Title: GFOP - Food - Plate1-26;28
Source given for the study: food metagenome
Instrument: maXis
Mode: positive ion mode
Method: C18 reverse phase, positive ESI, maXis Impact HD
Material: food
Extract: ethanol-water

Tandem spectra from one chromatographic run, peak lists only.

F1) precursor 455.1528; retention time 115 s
(207.068; 5), (365.053; 12), (373.174; 5), (455.152; 100)

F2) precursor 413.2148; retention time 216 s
(411.200; 26), (413.213; 100)

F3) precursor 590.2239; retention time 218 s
(121.027; 4), (140.108; 36), (147.044; 4), (151.040; 13), (278.139; 47), (279.138; 5), (325.113; 4), (377.071; 5), (437.086; 5), (467.093; 6), (468.099; 5), (497.104; 11), (498.114; 4), (509.112; 8), (533.098; 4), (551.113; 9), (569.126; 29), (570.128; 12), (571.124; 4), (587.139; 19), (588.067; 4), (588.141; 19), (588.255; 7), (590.224; 100)

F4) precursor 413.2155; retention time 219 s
(151.037; 4), (154.046; 4), (411.200; 12), (413.214; 100)

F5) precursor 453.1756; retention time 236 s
(151.042; 15), (177.054; 5), (451.192; 5), (453.175; 100)

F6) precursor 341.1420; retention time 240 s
(137.059; 100), (138.066; 7), (144.083; 7), (145.024; 6), (146.063; 15), (161.065; 7), (163.038; 6), (175.073; 7), (177.056; 6), (188.073; 14), (189.069; 7), (199.075; 6), (219.081; 13), (231.081; 6), (248.080; 6), (251.105; 8), (263.107; 8), (271.056; 12), (279.101; 6), (291.096; 5)

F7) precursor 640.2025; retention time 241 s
(85.030; 5), (124.040; 28), (137.060; 20), (151.038; 7), (177.056; 8), (201.054; 20), (213.053; 5), (271.058; 12), (277.087; 6), (293.080; 4), (297.125; 4), (305.078; 18), (306.084; 6), (307.099; 6), (309.110; 5), (315.134; 6), (319.097; 7), (325.109; 22), (326.114; 4), (337.109; 100), (338.111; 24), (355.118; 11), (469.159; 8), (482.144; 5), (517.170; 8)

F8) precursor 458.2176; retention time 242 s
(277.085; 7), (290.095; 6), (291.102; 5), (309.113; 8), (310.117; 4), (337.108; 5), (366.112; 9), (369.135; 28), (370.137; 8), (381.134; 100), (382.138; 22), (399.145; 38), (400.152; 12), (458.216; 5)

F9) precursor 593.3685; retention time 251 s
(85.028; 4), (115.075; 7), (145.047; 4), (151.038; 6), (161.132; 13), (271.210; 6), (289.216; 100), (290.221; 14), (301.072; 8), (433.332; 17)

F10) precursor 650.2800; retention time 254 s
(145.051; 7), (207.066; 9), (271.060; 100), (272.064; 15), (569.253; 6), (569.753; 6), (650.279; 34)

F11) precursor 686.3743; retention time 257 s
(113.059; 6), (151.038; 6), (177.055; 7), (268.084; 5), (271.061; 100), (272.064; 14), (642.384; 11), (686.377; 25)

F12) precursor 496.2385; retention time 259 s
(93.071; 8), (124.112; 59), (125.115; 6), (177.053; 3), (271.060; 3), (305.084; 3), (337.108; 2), (496.235; 100)

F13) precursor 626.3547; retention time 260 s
(130.086; 34), (274.130; 8), (292.139; 50), (293.147; 7), (478.995; 4), (541.009; 12), (622.028; 7), (623.033; 100), (624.035; 27), (626.353; 26)

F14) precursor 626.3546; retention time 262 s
(124.040; 6), (130.086; 5), (137.059; 4), (151.037; 4), (268.083; 10), (292.139; 10), (541.010; 7), (623.033; 100), (624.034; 26)

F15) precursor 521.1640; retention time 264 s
(137.063; 5), (145.029; 5), (151.042; 3), (172.053; 3), (177.055; 23), (187.075; 4), (213.077; 4), (251.094; 3), (271.059; 4), (285.119; 4), (321.094; 4), (345.236; 3), (349.085; 12), (357.120; 5), (447.131; 5), (521.165; 100)

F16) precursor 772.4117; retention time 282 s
(121.103; 7), (130.087; 8), (149.131; 4), (189.165; 4), (256.118; 5), (271.060; 6), (274.129; 7), (292.138; 19), (400.160; 6), (418.173; 8), (436.182; 25), (437.186; 6), (454.192; 100), (455.195; 23), (456.203; 5), (772.410; 42)

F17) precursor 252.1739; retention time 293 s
(181.088; 2), (195.106; 1), (208.115; 3), (209.119; 30), (210.123; 6), (222.124; 2), (223.132; 1), (252.175; 100)

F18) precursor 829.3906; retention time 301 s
(120.081; 4), (146.060; 6), (250.155; 100), (251.158; 14), (293.128; 5), (310.192; 11), (338.186; 14), (356.197; 15), (474.201; 5), (723.347; 7), (829.391; 38)

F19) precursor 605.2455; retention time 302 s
(85.030; 6), (107.086; 5), (129.054; 5), (161.133; 5), (201.166; 4), (219.018; 9), (237.028; 13), (255.209; 5), (261.028; 24), (271.242; 7), (279.038; 100), (280.045; 10), (283.207; 6), (289.053; 4), (321.048; 29), (335.064; 15), (339.195; 9), (341.208; 9), (347.030; 7), (357.202; 5), (389.041; 26), (390.046; 5), (407.050; 9), (467.072; 9), (489.255; 8)

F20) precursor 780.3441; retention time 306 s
(137.060; 100), (138.062; 8), (151.039; 40), (152.043; 4), (169.050; 6), (182.154; 12), (295.082; 8), (306.206; 38), (307.210; 7), (313.089; 6)

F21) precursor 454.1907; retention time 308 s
(70.067; 6), (119.049; 7), (127.043; 8), (130.087; 8), (137.061; 6), (144.104; 11), (145.050; 11), (147.045; 100), (148.048; 6), (187.056; 4), (256.119; 10), (274.129; 10), (287.092; 6), (292.141; 7), (400.169; 7), (407.116; 5), (418.177; 8), (436.179; 17), (437.189; 5), (452.286; 5), (454.191; 19)

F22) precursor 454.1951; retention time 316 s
(121.063; 6), (127.039; 5), (130.085; 5), (137.059; 4), (256.116; 4), (274.125; 6), (287.092; 100), (288.095; 17), (400.159; 9), (418.169; 8), (436.180; 13), (454.190; 16)

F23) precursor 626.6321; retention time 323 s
(177.055; 6), (232.118; 11), (279.038; 12), (292.134; 4), (454.192; 8), (476.999; 6), (478.988; 5), (540.006; 5), (541.009; 12), (559.016; 5), (622.026; 6), (623.032; 100), (624.034; 58), (625.035; 5)

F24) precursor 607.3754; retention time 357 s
(133.101; 11), (137.059; 100), (138.064; 14), (151.115; 4), (168.138; 34), (177.044; 5), (180.135; 7), (304.191; 17), (313.176; 9), (328.192; 4), (604.307; 74), (605.311; 27)

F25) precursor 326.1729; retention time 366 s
(122.036; 8), (127.039; 5), (135.081; 6), (137.059; 100), (138.064; 7), (224.098; 9), (226.111; 43), (242.105; 20), (244.122; 41), (326.170; 7)

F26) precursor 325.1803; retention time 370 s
(94.042; 6), (122.036; 24), (137.059; 100), (138.062; 6), (145.046; 4), (177.056; 14), (208.101; 8), (226.115; 32), (242.109; 5), (244.121; 55), (245.124; 7)

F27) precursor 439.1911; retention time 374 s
(155.027; 31), (156.034; 22), (162.039; 22), (177.004; 22), (182.036; 34), (191.039; 81), (212.046; 23), (219.053; 47), (234.062; 21), (263.058; 36), (271.095; 43), (279.039; 63), (300.072; 23), (358.164; 77), (358.662; 31), (437.197; 34), (439.190; 100)

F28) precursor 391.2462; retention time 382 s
(132.066; 7), (137.060; 5), (209.132; 7), (354.299; 4), (372.310; 35), (389.238; 5), (391.247; 100)

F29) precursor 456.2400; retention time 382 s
(215.071; 10), (227.071; 6), (247.098; 5), (259.097; 54), (260.101; 10), (275.092; 6), (287.092; 100), (288.094; 16)

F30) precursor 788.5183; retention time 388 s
(137.060; 18), (184.073; 23), (327.196; 100), (327.698; 38), (328.199; 9), (364.180; 9), (480.804; 10), (481.305; 8)
